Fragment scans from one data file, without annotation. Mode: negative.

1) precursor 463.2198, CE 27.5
{"masses": [59.0126, 71.0127, 83.0492, 89.0234, 101.0235, 163.1125, 209.1182, 210.1216, 227.1289, 253.0932], "heights": [59, 34, 43, 25, 31, 34, 1000, 76, 194, 147]}

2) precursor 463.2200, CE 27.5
{"masses": [59.0126, 71.0127, 83.0492, 89.0234, 101.0235, 163.1124, 209.1182, 210.1216, 227.1290, 253.0932], "heights": [67, 40, 44, 27, 42, 31, 1000, 70, 178, 129]}

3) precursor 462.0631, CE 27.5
{"masses": [65.9974, 207.1027, 225.1133, 283.0771, 311.2234, 334.0882, 378.0780, 379.0814, 406.0733, 462.0630], "heights": [113, 51, 46, 81, 92, 125, 444, 54, 91, 1000]}

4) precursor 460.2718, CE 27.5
{"masses": [121.0287, 122.0366, 151.0634, 152.0711, 207.1029, 291.1974, 307.1923, 309.2078, 310.2114, 460.2714], "heights": [58, 145, 86, 1000, 56, 66, 149, 636, 76, 292]}

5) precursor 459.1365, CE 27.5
{"masses": [59.0126, 71.0127, 73.0284, 89.0234, 101.0235, 116.9278, 117.0185, 118.0503, 179.0559, 341.1099], "heights": [206, 144, 614, 152, 73, 366, 1000, 72, 62, 193]}

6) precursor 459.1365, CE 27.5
{"masses": [59.0126, 71.0127, 73.0284, 89.0234, 101.0235, 116.9278, 117.0185, 118.0503, 179.0559, 341.1099], "heights": [206, 144, 614, 152, 73, 366, 1000, 72, 62, 193]}

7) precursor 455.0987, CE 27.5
{"masses": [59.0127, 78.9579, 96.9686, 138.9793, 199.0014, 212.0830, 213.0166, 241.0740, 255.0894, 455.0977], "heights": [35, 813, 1000, 30, 118, 42, 100, 40, 54, 287]}

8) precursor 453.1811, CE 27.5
{"masses": [58.9949, 59.0126, 71.0127, 87.0077, 101.0234, 102.9850, 139.1122, 249.0618, 283.0498, 453.1812], "heights": [152, 89, 135, 245, 78, 884, 66, 173, 1000, 149]}

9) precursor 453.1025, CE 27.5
{"masses": [78.9579, 108.9010, 110.8982, 110.9843, 453.1053], "heights": [1000, 34, 761, 952, 48]}

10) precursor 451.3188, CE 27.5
{"masses": [59.0126, 81.0336, 83.0491, 391.2972, 392.3003], "heights": [1000, 40, 135, 379, 49]}

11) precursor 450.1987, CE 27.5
{"masses": [59.0126, 60.0160, 61.0169, 61.9872, 71.0127], "heights": [326, 45, 45, 1000, 29]}

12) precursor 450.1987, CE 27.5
{"masses": [59.0126, 60.0160, 61.0169, 61.9872, 71.0127], "heights": [326, 45, 45, 1000, 29]}

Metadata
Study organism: Musa balbisiana
MS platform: Q Exactive
Title: Reference metabolome of Musa balbisiana, several tissues, redundant spectra removed
